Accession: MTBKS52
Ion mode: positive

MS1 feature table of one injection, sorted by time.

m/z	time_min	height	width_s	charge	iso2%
592.545	16.48	7.3e1	18	-	-
608.580	16.48	5.1e1	6	-	-
632.580	16.48	4.6e1	5	-	-
562.504	16.48	3.8e1	5	-	-
579.526	16.48	3.6e1	6	-	-
588.509	16.48	3.2e1	4	-	-
494.781	16.48	2.0e1	6	-	-
498.482	16.48	1.8e1	6	-	-
704.648	16.48	1.6e1	6	-	-
566.525	16.49	6.2e1	7	-	-
576.506	16.49	5.3e1	4	-	-
550.500	16.49	5.0e1	5	1	-
338.332	16.49	2.6e1	5	-	-
583.551	16.49	2.1e1	4	-	-
482.432	16.50	2.4e1	7	-	-
603.521	16.50	2.1e1	6	-	-
550.492	16.51	4.6e1	7	-	-
648.603	16.51	3.3e1	8	-	-
563.502	16.51	2.8e1	12	-	-
553.516	16.51	2.4e1	5	-	-
662.434	16.51	2.1e1	4	-	-
546.476	16.51	2.1e1	4	-	-
564.517	16.52	5.6e1	10	-	-
604.541	16.52	5.5e1	6	-	-
546.462	16.52	2.2e1	4	-	-
506.435	16.52	2.0e1	7	-	-
625.612	16.52	1.5e1	7	-	-
704.665	16.52	1.5e1	4	-	-
594.562	16.52	5.2e1	4	-	-
622.586	16.52	5.1e1	5	-	-
524.491	16.52	4.4e1	3	-	-
146.984	16.52	3.8e1	3	-	-
508.456	16.52	3.0e1	5	-	-
215.120	16.52	2.5e1	4	-	-
591.532	16.52	2.3e1	5	-	-
496.457	16.52	2.0e1	7	-	-
572.492	16.52	1.9e1	5	-	-
325.313	16.53	5.7e1	3	-	-
526.505	16.53	3.2e1	3	-	-
523.474	16.53	1.5e1	4	-	-
657.568	16.53	1.4e1	4	-	-
666.626	16.54	1.9e1	3	-	-
514.493	16.54	1.9e1	5	-	-
552.521	16.55	6.1e1	8	-	-
567.522	16.55	4.1e1	5	-	-
553.512	16.55	2.2e1	5	-	-
622.596	16.56	4.9e1	3	-	-
555.530	16.56	2.7e1	4	-	-
536.485	16.57	4.1e1	20	-	-
616.542	16.57	3.2e1	7	-	-
146.980	16.57	2.5e1	6	-	-
593.544	16.57	4.0e1	3	-	-
636.603	16.57	3.8e1	10	-	-
610.594	16.57	3.1e1	5	-	-
565.521	16.57	2.2e1	9	-	-
103.963	16.57	1.9e1	10	-	-
505.417	16.57	1.4e1	6	-	-
534.470	16.58	4.0e1	6	-	-
628.535	16.58	3.0e1	5	-	-
532.453	16.58	2.9e1	11	-	-
574.493	16.58	2.7e1	3	-	-
621.580	16.58	2.4e1	3	-	-
591.538	16.58	2.2e1	3	-	-
265.959	16.59	4.5e1	6	-	-
548.487	16.59	3.2e1	3	-	-
129.990	16.59	3.0e1	10	-	-
609.572	16.59	3.0e1	14	-	-
607.555	16.59	2.8e1	11	-	-
520.457	16.59	2.5e1	13	-	-
642.549	16.59	2.3e1	5	-	-
584.571	16.59	2.1e1	4	-	-
631.551	16.59	1.7e1	5	-	-
576.500	16.60	3.9e1	4	-	-
577.512	16.60	2.4e1	10	-	-
674.605	16.60	2.2e1	4	-	-
688.633	16.60	2.0e1	4	-	-
622.582	16.61	4.7e1	14	-	-
582.550	16.61	4.6e1	6	-	-
146.986	16.61	3.5e1	19	-	-
482.451	16.61	1.8e1	6	-	-
596.571	16.62	3.9e1	8	-	-
229.137	16.62	3.5e1	19	-	-
672.601	16.62	2.3e1	5	-	-
512.491	16.62	2.2e1	6	-	-
659.572	16.62	2.0e1	9	-	-
606.559	16.63	5.8e1	13	-	-
568.548	16.63	4.7e1	6	-	-
602.521	16.63	3.1e1	4	-	-
547.453	16.63	1.4e1	6	-	-
510.471	16.63	3.2e1	8	-	-
597.585	16.64	2.2e1	3	-	-
548.480	16.65	3.5e1	5	-	-
642.550	16.65	2.2e1	5	-	-
167.034	16.66	5.3e1	4	-	-
650.607	16.66	3.3e1	12	-	-
540.515	16.66	2.8e1	3	-	-
577.500	16.66	2.1e1	5	-	-
578.524	16.67	5.9e1	15	-	-
608.572	16.67	5.8e1	13	-	-
144.984	16.67	5.1e1	4	-	-
658.587	16.67	2.7e1	5	-	-
371.302	16.68	5.4e1	5	-	-
581.549	16.68	3.0e1	4	-	-
664.623	16.68	2.7e1	3	-	-
182.187	16.68	2.4e1	4	-	-
563.498	16.68	2.2e1	6	-	-
630.552	16.68	3.2e1	4	-	-
546.470	16.68	2.4e1	4	-	-
569.544	16.68	1.8e1	7	-	-
524.483	16.69	3.5e1	4	-	-
651.621	16.69	2.0e1	5	-	-
614.526	16.69	1.9e1	6	-	-
647.595	16.69	1.6e1	5	-	-
419.288	16.69	1.5e1	7	-	-
567.530	16.70	3.0e1	6	-	-
480.418	16.70	1.7e1	4	-	-
580.547	16.71	5.9e1	9	-	-
550.497	16.71	4.5e1	6	-	-
646.576	16.72	3.8e1	12	-	-
624.595	16.72	2.9e1	5	-	-
520.448	16.72	2.2e1	6	-	-
158.967	16.73	3.0e1	21	-	-
539.505	16.73	2.0e1	9	-	-
621.572	16.74	3.2e1	5	-	-
522.474	16.74	2.6e1	6	-	-
568.539	16.74	5.3e1	5	-	-
103.965	16.74	2.0e1	6	-	-
304.965	16.74	1.9e1	4	-	-
603.520	16.74	1.5e1	5	-	-
611.585	16.74	1.4e1	3	-	-
680.653	16.75	2.0e1	4	-	-
524.489	16.76	3.3e1	4	-	-
508.451	16.76	3.1e1	6	-	-
676.633	16.76	2.4e1	5	-	-
635.577	16.76	2.1e1	3	-	-
102.095	16.76	1.8e1	11	-	-
581.544	16.77	2.9e1	5	-	-
633.561	16.77	2.7e1	3	-	-
399.292	16.77	1.9e1	3	-	-
596.576	16.78	4.7e1	4	-	-
226.951	16.78	4.0e1	10	-	-
636.597	16.78	3.7e1	4	-	-
215.123	16.78	2.8e1	4	-	-
605.545	16.78	2.5e1	9	-	-
553.517	16.78	2.1e1	10	-	-
666.646	16.78	1.9e1	7	-	-
492.430	16.78	1.7e1	7	-	-
170.098	16.78	1.5e1	12	-	-
570.567	16.78	1.5e1	4	-	-
541.090	16.79	4.2e1	5	-	-
579.534	16.79	2.8e1	10	-	-
645.548	16.79	2.1e1	3	-	-
519.265	16.79	1.7e1	4	-	-
690.636	16.79	1.7e1	3	-	-
537.132	16.79	6.8e1	5	-	-
568.547	16.79	4.3e1	4	-	-
610.594	16.79	3.3e1	4	-	-
522.471	16.79	3.3e1	5	-	-
496.457	16.79	2.3e1	8	-	-
686.624	16.79	1.9e1	5	-	-
550.505	16.80	5.1e1	8	-	-
265.954	16.80	4.9e1	12	-	-
689.478	16.80	2.7e1	6	-	-
537.485	16.80	2.2e1	12	-	-
745.533	16.80	1.7e1	4	-	-
649.600	16.80	1.5e1	8	-	-
739.446	16.81	6.9e1	3	-	-
604.531	16.81	5.5e1	4	-	-
608.565	16.81	5.5e1	4	-	-
588.513	16.81	3.4e1	7	-	-
607.549	16.81	3.1e1	5	-	-
590.528	16.82	4.7e1	18	-	-
674.600	16.82	3.2e1	5	-	-
512.485	16.82	2.9e1	5	-	-
628.537	16.82	2.7e1	7	-	-
419.293	16.82	2.0e1	4	-	-
597.591	16.82	1.7e1	4	-	-
620.567	16.83	6.1e1	22	-	-
582.559	16.83	4.6e1	14	-	-
567.524	16.83	2.7e1	9	-	-
102.134	16.83	2.4e1	8	-	-
675.465	16.83	1.8e1	5	-	-
504.410	16.83	1.4e1	3	-	-
578.528	16.84	6.4e1	11	-	-
604.544	16.84	4.9e1	3	-	-
616.540	16.84	3.8e1	11	-	-
660.592	16.84	3.7e1	20	-	-
158.963	16.84	3.3e1	3	-	-
652.625	16.84	2.9e1	6	-	-
617.533	16.84	2.8e1	7	-	-
623.592	16.84	2.4e1	4	-	-
672.598	16.84	2.1e1	4	-	-
670.566	16.84	1.5e1	3	-	-
648.608	16.85	3.9e1	8	-	-
602.521	16.85	3.8e1	10	-	-
644.564	16.85	3.3e1	4	-	-
581.556	16.85	3.0e1	6	-	-
688.623	16.85	2.3e1	7	-	-
580.538	16.85	6.1e1	11	-	-
622.596	16.85	4.8e1	3	-	-
